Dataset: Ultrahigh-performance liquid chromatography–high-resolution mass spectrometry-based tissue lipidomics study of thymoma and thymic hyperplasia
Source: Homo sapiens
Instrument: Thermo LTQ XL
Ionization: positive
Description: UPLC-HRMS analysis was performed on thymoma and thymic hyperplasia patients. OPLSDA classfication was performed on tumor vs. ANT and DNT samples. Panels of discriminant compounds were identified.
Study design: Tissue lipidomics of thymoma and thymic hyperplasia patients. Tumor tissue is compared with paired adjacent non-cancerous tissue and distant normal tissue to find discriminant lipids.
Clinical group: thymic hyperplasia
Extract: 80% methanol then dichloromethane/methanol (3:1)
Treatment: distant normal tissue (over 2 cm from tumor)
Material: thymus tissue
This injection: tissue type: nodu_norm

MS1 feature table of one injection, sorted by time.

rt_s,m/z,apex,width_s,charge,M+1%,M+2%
491,385.349,4.4e3,24,-,-,-
492,104.106,1.5e4,62,-,-,-
492,156.149,4.1e3,56,-,-,-
493,358.367,2.0e4,90,-,-,-
493,150.112,6.0e3,31,-,-,-
494,522.523,3.5e4,10,1,30,4
495,111.091,5.0e4,58,-,-,-
495,330.336,2.0e4,89,-,-,-
495,567.580,1.1e4,11,-,-,-
495,788.569,5.6e3,10,1,41,-
495,788.510,5.4e3,11,1,50,-
496,250.956,4.1e4,87,-,-,-
496,833.598,1.1e4,19,-,-,-
496,522.595,9.0e3,46,-,-,-
496,788.521,5.0e3,13,-,-,-
496,788.581,4.0e3,18,1,45,-
496,834.216,3.7e3,14,-,-,-
497,792.550,1.2e4,11,1,40,-
497,798.597,1.1e4,15,1,55,-
497,141.113,7.8e3,82,-,-,-
497,159.149,4.9e3,31,-,-,-
497,198.688,4.8e3,30,-,-,-
498,114.110,5.0e3,45,-,-,-
498,256.175,4.0e3,32,-,-,-
499,604.579,1.1e4,13,1,46,-
500,114.065,6.3e3,43,-,-,-
500,548.538,5.5e3,14,-,-,-
501,302.305,1.1e4,87,-,-,-
501,820.617,8.4e3,25,-,-,-
503,768.552,2.2e4,14,1,41,-
503,268.299,1.6e4,14,1,16,-
504,750.541,7.0e4,15,1,42,8
504,311.330,4.5e3,15,-,-,-
505,776.556,4.3e3,21,-,-,-
506,754.535,1.2e4,13,1,44,-
506,764.571,1.2e4,12,1,41,-
506,172.133,5.5e3,53,-,-,-
506,744.621,5.5e3,17,1,42,-
506,709.539,5.4e3,13,-,-,-
507,663.452,4.0e4,12,1,36,9
507,836.610,2.6e4,20,1,41,-
507,906.603,1.8e4,13,1,48,14
507,196.810,7.8e3,14,-,-,-
507,807.612,5.6e3,12,-,-,-
507,744.558,5.3e3,14,-,-,-
507,777.565,4.1e3,12,1,76,-
507,734.525,4.0e3,11,1,62,-
507,612.544,3.9e3,13,-,-,-
507,773.535,3.8e3,16,1,72,-
507,685.433,3.7e3,11,-,-,-
508,708.453,3.8e3,14,-,-,-
509,384.934,6.4e3,70,-,-,-
509,551.301,4.7e3,13,1,46,-
509,187.126,4.2e3,25,-,-,-
510,174.160,7.4e4,86,-,-,-
510,582.507,2.6e4,14,1,33,-
510,116.106,1.8e4,85,-,-,-
510,196.807,6.5e3,3,-,-,-
511,686.570,4.7e4,13,1,37,9
511,658.539,2.6e4,14,1,36,8
511,744.569,5.9e3,9,1,38,-
511,744.614,5.3e3,9,-,-,-
511,548.254,4.8e3,15,-,-,-
511,613.181,4.1e3,14,-,-,-
511,1052.706,4.0e3,13,-,-,-
512,478.291,5.8e4,14,1,19,-
512,680.499,4.3e3,7,-,-,-
513,775.551,6.0e3,8,-,-,-
514,167.154,4.2e3,20,-,-,-
515,115.122,6.5e4,33,-,-,-
515,712.585,2.3e4,11,1,43,10
515,117.138,2.2e4,80,-,-,-
515,198.687,4.6e3,12,-,-,-
515,113.070,3.7e3,33,-,-,-
516,116.143,3.4e4,88,-,-,-
516,684.554,1.2e4,13,1,69,-
516,719.603,7.0e3,13,1,44,-
517,118.086,7.3e4,42,-,-,-
517,145.169,5.5e4,88,-,-,-
517,111.091,4.7e4,31,1,5,-
517,184.180,1.2e4,77,-,-,-
517,240.180,5.1e3,34,-,-,-
517,194.117,4.0e3,12,-,-,-
520,636.555,7.0e4,10,1,30,6
522,608.523,4.2e4,21,-,-,-
522,196.811,8.1e3,7,-,-,-
523,1076.028,5.0e3,8,1,48,-
523,538.537,4.5e3,12,-,-,-
523,862.628,4.1e3,13,-,-,-
525,734.527,3.5e4,17,-,-,-
525,520.506,2.5e4,11,1,33,-
525,752.555,1.8e4,14,1,43,-
526,838.555,1.5e4,28,1,55,-
526,744.603,9.7e3,7,-,-,-
526,735.486,5.8e3,7,-,-,-
526,797.620,3.8e3,10,-,-,-
527,732.558,1.3e4,5,-,-,-
527,198.688,5.8e3,49,-,-,-
527,198.692,5.5e3,8,-,-,-
527,734.898,4.3e3,10,2,92,-
527,735.389,4.2e3,6,-,-,-
527,734.263,4.1e3,5,-,-,-
527,772.521,4.1e3,12,-,-,-
528,734.612,3.9e4,10,1,33,25
528,812.615,4.3e3,5,-,-,-
529,756.548,2.3e4,14,1,54,-
529,609.526,1.4e4,25,-,-,-
529,822.539,5.5e3,13,-,-,-
529,183.770,4.9e3,11,-,-,-
529,158.117,4.8e3,6,-,-,-
530,731.579,2.5e4,12,1,46,-
530,731.646,2.0e4,8,1,47,-
530,735.529,1.7e4,11,-,-,-
530,183.645,1.6e4,17,-,-,-
530,737.593,8.9e3,10,-,-,-
530,735.473,7.7e3,12,-,-,-
530,745.064,5.6e3,12,2,120,-
530,734.303,5.2e3,11,2,107,-
530,734.287,4.8e3,8,1,48,-
530,734.315,4.6e3,10,2,136,-
530,984.513,4.2e3,9,-,-,-
530,520.492,3.6e3,11,-,-,-
531,731.640,2.3e4,14,1,40,-
531,850.534,1.6e4,13,1,48,-
531,731.572,1.5e4,6,-,-,-
531,801.565,1.3e4,11,1,50,-
531,798.597,1.1e4,12,1,58,-
531,731.670,7.6e3,9,-,-,-
531,735.434,7.1e3,10,-,-,-
531,918.522,5.4e3,11,1,56,-
531,734.872,4.8e3,9,-,-,-
531,315.301,3.9e3,7,-,-,-
532,734.633,3.2e4,12,1,36,-
532,734.514,2.9e4,12,1,34,-
532,734.703,9.8e3,10,1,48,-
532,734.395,8.1e3,10,3,104,-
532,753.584,7.9e3,15,-,-,-
532,735.441,7.8e3,12,-,-,-
532,429.161,7.1e3,4,-,-,-
532,183.895,7.0e3,15,-,-,-
532,965.607,5.9e3,4,-,-,-
532,734.890,4.9e3,10,-,-,-
532,890.527,4.4e3,11,-,-,-
533,734.503,2.5e4,12,1,48,-
533,734.671,1.6e4,13,1,37,-
533,734.649,1.3e4,17,1,45,-
533,738.578,1.3e4,14,-,-,-
533,734.658,1.2e4,19,1,40,-
533,198.692,1.2e4,10,-,-,-
533,730.537,1.1e4,12,-,-,-
533,794.765,8.5e3,26,-,-,-
533,734.779,5.7e3,11,-,-,-
533,182.904,5.3e3,15,-,-,-
533,617.986,5.3e3,9,-,-,-
533,735.463,5.2e3,10,-,-,-
533,759.067,5.1e3,9,-,-,-
534,726.544,6.5e4,23,1,46,14
534,734.473,1.4e4,10,1,44,-
534,732.636,1.2e4,17,-,-,-
534,730.543,7.4e3,9,-,-,-
534,734.771,5.3e3,12,-,-,-
534,783.058,5.2e3,7,-,-,-
534,734.353,4.2e3,12,-,-,-
534,184.073,3.7e3,12,-,-,-
535,735.611,1.6e4,19,-,-,-
535,734.440,9.9e3,14,-,-,-
535,732.581,8.7e3,7,-,-,-
535,734.747,6.9e3,17,-,-,-
535,735.493,6.1e3,11,-,-,-
535,196.734,4.8e3,17,-,-,-
536,768.549,5.6e4,13,-,-,-
536,760.509,2.1e4,7,-,-,-
536,762.558,1.2e4,14,-,-,-
536,759.582,8.7e3,14,-,-,-
536,186.854,6.4e3,13,-,-,-
536,731.537,5.7e3,12,-,-,-
536,916.542,4.3e3,10,-,-,-
536,187.126,4.2e3,8,-,-,-
536,762.494,4.1e3,8,-,-,-
536,196.817,1.7e4,3,-,-,-
536,734.505,1.3e4,8,-,-,-
536,890.652,9.1e3,7,1,38,-
536,731.564,7.0e3,7,-,-,-
536,761.735,6.5e3,12,-,-,-
536,760.763,6.1e3,9,2,59,-
536,760.929,5.9e3,14,-,-,-
536,761.066,5.7e3,6,-,-,-
536,761.122,4.8e3,8,-,-,-
537,760.641,4.0e4,16,1,43,12
537,734.621,1.6e4,7,-,-,-
537,283.741,1.5e4,30,-,-,-
537,760.389,1.1e4,7,2,55,-
537,146.165,7.1e3,15,-,-,-
537,798.538,6.7e3,15,-,-,-
537,618.005,6.4e3,22,-,-,-
537,760.876,6.2e3,15,2,100,-
537,965.628,6.0e3,7,-,-,-
537,764.609,5.9e3,13,-,-,-
537,732.558,5.8e3,5,-,-,-
537,1175.856,5.6e3,5,-,-,-
